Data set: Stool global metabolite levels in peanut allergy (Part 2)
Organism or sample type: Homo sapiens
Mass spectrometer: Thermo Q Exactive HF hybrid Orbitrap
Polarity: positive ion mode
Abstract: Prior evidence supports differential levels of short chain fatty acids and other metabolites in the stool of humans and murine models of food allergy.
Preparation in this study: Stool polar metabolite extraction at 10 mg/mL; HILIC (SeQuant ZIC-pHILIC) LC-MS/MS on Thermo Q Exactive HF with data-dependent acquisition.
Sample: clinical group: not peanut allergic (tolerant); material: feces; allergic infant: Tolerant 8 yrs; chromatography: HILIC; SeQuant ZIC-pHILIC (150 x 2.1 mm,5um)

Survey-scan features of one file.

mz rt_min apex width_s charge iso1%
146.9808 12.53 1.4e5 18 - -
325.1144 12.53 1.4e5 38 - -
232.1649 12.53 1.3e5 22 - -
370.1704 12.55 2.5e5 15 - -
280.1044 12.55 1.7e5 13 - -
317.1471 12.55 1.6e5 17 1 21
241.1194 12.55 1.3e5 12 - -
156.5931 12.55 1.2e5 12 - -
284.1730 12.55 1.2e5 18 - -
707.2201 12.55 1.2e5 15 1 37
169.0268 12.55 1.1e5 17 - -
94.0294 12.57 1.9e5 11 - -
370.1741 12.57 1.7e5 19 - -
254.1485 12.57 1.3e5 9 - -
332.1947 12.57 1.2e5 28 - -
209.1402 12.59 1.3e5 15 - -
438.1700 12.62 2.9e5 15 1 16
279.1360 12.62 1.4e5 22 - -
161.0926 12.62 1.4e5 9 - -
279.1385 12.64 1.8e5 18 - -
415.1482 12.64 1.5e5 14 - -
187.1445 12.66 4.1e5 19 - -
98.0607 12.66 3.4e5 13 - -
276.1677 12.66 3.0e5 17 - -
438.1746 12.66 1.8e5 18 1 26
205.0826 12.66 1.7e5 17 - -
415.1437 12.66 1.3e5 16 - -
231.0982 12.68 2.7e5 12 1 10
230.1871 12.71 3.0e5 8 - -
146.0816 12.71 2.6e5 5 - -
225.1243 12.71 2.5e5 5 - -
120.0660 12.71 2.2e5 25 - -
189.1237 12.71 1.4e5 9 - -
130.0868 12.71 1.4e5 15 - -
130.0504 12.71 1.3e5 5 - -
102.0558 12.71 1.3e5 13 - -
172.0720 12.75 6.7e5 13 - -
303.1650 12.75 2.3e5 8 1 17
347.1944 12.75 1.4e5 34 - -
140.0347 12.75 1.2e5 16 - -
182.1028 12.75 1.1e5 21 - -
303.1672 12.77 3.8e5 13 1 10
264.6175 12.77 1.5e5 17 2 26
194.0851 12.82 4.7e5 16 - -
248.1611 12.82 4.2e5 13 - -
197.0981 12.82 4.2e5 15 2 14
175.0831 12.82 1.3e5 13 - -
205.1021 12.82 1.1e5 10 - -
275.1722 12.84 4.7e5 13 1 7
264.6198 12.84 2.2e5 8 2 18
347.1908 12.84 1.5e5 31 1 22
253.1195 12.84 1.1e5 14 - -
219.1095 12.86 4.4e5 12 - -
275.1707 12.86 4.2e5 9 1 8
185.6083 12.86 2.1e5 12 2 15
158.1545 12.86 1.5e5 34 - -
235.0919 12.88 1.6e5 22 - -
92.0713 12.88 1.5e5 19 - -
171.1131 12.90 3.7e5 151 - -
408.1659 12.92 5.5e5 16 1 13
291.1537 12.92 1.6e5 19 - -
106.0868 12.94 2.8e5 17 - -
181.1080 12.96 4.9e5 14 - -
361.2065 12.98 2.0e5 15 - -
235.0935 12.98 1.7e5 23 - -
294.1300 13.00 5.4e5 14 - -
361.2097 13.00 2.1e5 13 1 13
132.1023 13.03 5.3e5 108 - -
289.1630 13.03 1.7e5 15 1 19
317.1472 13.03 1.3e5 17 - -
88.0763 13.03 1.3e5 141 - -
317.1440 13.03 1.2e5 21 - -
301.1518 13.05 3.0e5 22 - -
289.1604 13.05 1.8e5 14 1 18
351.1779 13.10 1.3e5 20 1 21
147.1576 13.12 1.9e5 15 - -
303.1763 13.12 1.8e5 15 - -
351.1744 13.12 1.4e5 20 1 16
323.0932 13.12 1.1e5 23 - -
246.1096 13.12 1.1e5 17 - -
522.2039 13.14 3.6e5 33 1 15
218.1507 13.14 1.4e5 10 - -
323.0965 13.14 1.2e5 19 - -
303.1786 13.16 1.8e5 15 - -
246.1076 13.16 1.1e5 19 - -
275.1714 13.18 4.2e5 15 1 7
145.1340 13.18 2.3e5 26 - -
262.1521 13.20 1.5e5 7 - -
192.0505 13.20 1.1e5 13 - -
527.1593 13.24 4.1e5 33 1 17
290.1461 13.24 3.8e5 14 1 7
262.1386 13.24 1.1e5 20 1 19
116.1075 13.26 4.7e5 16 - -
275.1723 13.28 2.8e5 7 - -
191.0980 13.28 1.7e5 15 2 17
136.0761 13.28 1.7e5 26 - -
262.1409 13.28 1.4e5 15 1 15
133.0975 13.32 3.5e5 21 - -
128.9539 13.32 1.6e5 33 - -
147.1132 13.34 3.3e5 19 - -
72.0816 13.34 1.4e5 78 - -
161.1287 13.37 6.4e5 24 - -
219.0979 13.37 4.8e5 11 - -
144.1025 13.37 1.5e5 11 - -
205.0824 13.45 1.8e5 11 - -
347.2279 13.47 5.7e5 18 1 8
347.2291 13.49 6.9e5 13 1 7
404.2142 13.51 5.8e5 24 1 11
219.1343 13.51 5.0e5 13 1 6
123.0408 13.51 2.8e5 64 - -
144.1023 13.51 1.6e5 32 - -
144.9825 13.54 6.3e5 109 - -
213.0988 13.54 3.7e5 109 - -
369.2107 13.54 1.8e5 21 - -
205.0821 13.54 1.4e5 18 - -
233.1498 13.54 1.3e5 24 - -
258.1452 13.69 2.8e5 13 1 10
261.1434 13.73 1.1e5 15 - -
272.1358 13.75 3.1e5 13 - -
208.1183 13.75 2.4e5 46 - -
224.1134 13.75 1.5e5 36 - -
227.0669 13.75 1.2e5 10 - -
272.1342 13.77 2.1e5 15 - -
216.6446 13.81 1.7e5 15 2 21
199.1192 13.81 1.6e5 19 - -
236.1835 13.81 1.5e5 70 - -
180.0448 13.81 1.5e5 53 - -
214.0911 13.84 1.8e5 87 - -
290.1719 13.84 1.5e5 23 1 10
164.0671 13.86 4.5e5 167 - -
134.0452 13.86 1.4e5 15 - -
177.1237 13.86 1.3e5 16 - -
159.1133 13.88 2.2e5 22 - -
290.1695 13.88 1.2e5 28 - -
74.0972 13.90 1.6e5 143 - -
335.1551 13.92 5.9e5 6 1 10
320.1658 13.96 1.6e5 6 - -
118.0630 13.96 1.4e5 8 - -
383.1173 13.98 2.1e5 20 1 14
148.0970 14.00 4.0e5 51 - -
383.1141 14.00 2.3e5 20 1 13
277.1507 14.04 3.4e5 13 1 8
118.0633 14.04 2.0e5 18 - -
337.1698 14.07 1.2e5 29 - -
100.0762 14.09 4.3e5 21 - -
86.0971 14.11 6.7e5 125 - -
118.1095 14.13 1.9e5 9 - -
247.1664 14.13 1.1e5 21 1 8
132.1386 14.15 6.3e5 18 1 5
247.1647 14.15 1.3e5 22 - -
208.1184 14.15 1.2e5 16 - -
103.1235 14.18 6.6e5 103 - -
123.0407 14.18 4.2e5 78 - -
98.0970 14.18 4.0e5 19 - -
128.9538 14.20 5.6e5 48 - -
309.1643 14.20 3.3e5 24 1 16
217.1904 14.20 1.6e5 32 - -
250.0389 14.20 1.3e5 16 - -
309.1665 14.22 3.0e5 31 1 17
284.1977 14.22 1.4e5 26 1 16
214.0912 14.22 1.3e5 13 - -
284.1954 14.22 1.3e5 32 1 17
276.1180 14.24 3.0e5 18 1 11
247.1855 14.24 2.2e5 10 - -
118.1102 14.24 1.4e5 12 - -
276.1197 14.26 3.2e5 21 - -
217.1915 14.26 2.5e5 15 1 13
250.0368 14.26 1.4e5 16 - -
131.1182 14.28 4.9e5 10 - -
145.1012 14.28 2.1e5 5 - -
233.1246 14.30 3.6e5 15 1 7
205.1185 14.30 1.6e5 17 - -
335.1566 14.33 5.0e5 14 1 12
214.0906 14.33 1.3e5 24 - -
194.1026 14.35 1.9e5 59 - -
145.1637 14.35 1.1e5 8 - -
689.2095 14.37 1.1e5 27 - -
223.1441 14.41 2.5e5 29 1 18
266.1850 14.43 2.4e5 40 1 17
689.2116 14.43 1.2e5 11 - -
266.1870 14.45 2.9e5 30 1 14
128.0710 14.45 1.1e5 32 - -
213.1426 14.47 4.9e5 15 - -
145.1974 14.47 1.3e5 16 - -
280.2002 14.47 1.1e5 29 - -
145.1152 14.49 1.3e5 16 - -
246.1817 14.51 5.4e5 16 - -
144.7202 14.51 1.2e5 15 - -
223.1449 14.53 1.5e5 10 - -
329.0033 14.53 1.1e5 30 - -
72.0815 14.55 7.2e5 29 1 3
195.1129 14.55 4.4e5 24 1 12
89.1079 14.55 1.1e5 20 - -
375.2134 14.55 1.1e5 22 - -
145.1516 14.57 1.7e5 10 - -
236.1837 14.57 1.7e5 81 - -
193.1005 14.57 1.4e5 9 - -
160.0970 14.57 1.4e5 38 - -
116.0710 14.57 1.3e5 20 - -
88.0763 14.57 1.2e5 11 - -
